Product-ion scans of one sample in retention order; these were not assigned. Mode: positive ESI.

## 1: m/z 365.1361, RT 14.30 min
BIG PEAKS, over 40%: 226.9534	365.1344
MID-SIZE PEAKS, 10 to 40%: 129.9872	158.9636	184.9778	231.1329	256.9346
SMALL PEAKS, up to 10%: 135.0039	150.1310	227.9548	228.9595	340.9770	363.1444	363.2657

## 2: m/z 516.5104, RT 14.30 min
BIG PEAKS, over 40%: 516.5090
MID-SIZE PEAKS, 10 to 40%: 107.9659	135.0037	136.1092	158.9603	226.9532	231.1722	243.9408	244.9770	260.2373	270.9809	271.9761	309.9908	312.0315	315.8795	369.0619	413.2710	430.9174

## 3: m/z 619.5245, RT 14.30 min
BIG PEAKS, over 40%: 273.9523	289.9490	350.9791	351.9588	352.9430	393.9643	475.9922	477.9889	540.0073	558.0124	617.4771	617.5117	619.5188
MID-SIZE PEAKS, 10 to 40%: 209.1324	250.9501	282.0855	291.9413	292.9309

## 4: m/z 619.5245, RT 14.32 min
BIG PEAKS, over 40%: 289.9430	351.9642	393.9723	475.9854	539.9993	558.0171	617.4879	619.5236
MID-SIZE PEAKS, 10 to 40%: 150.1261	186.1299	186.9671	226.9551	244.8586	268.9322	283.1694	336.9354	413.9732	483.3618

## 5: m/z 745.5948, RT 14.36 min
BIG PEAKS, over 40%: 709.3771	745.5962
MID-SIZE PEAKS, 10 to 40%: 150.1284	195.1007	200.9502	226.9537	489.3552	678.5994	693.3433	743.5432	743.6520
SMALL PEAKS, up to 10%: 135.0060	151.1543	155.1045	158.9651	184.8909	464.3437	474.9431

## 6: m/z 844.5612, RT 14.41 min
BIG PEAKS, over 40%: 150.1275
MID-SIZE PEAKS, 10 to 40%: 151.1314	844.5671
SMALL PEAKS, up to 10%: 135.1040	152.1372	226.9550	243.1300	281.0700	284.9067	309.9851	337.2349	362.9317	387.3283	420.8999	547.4252	625.3140	779.5716	842.5582

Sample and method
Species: Veillonella oral taxon 158
Mass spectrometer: maXis
Sample: material: biofilm extract
Project: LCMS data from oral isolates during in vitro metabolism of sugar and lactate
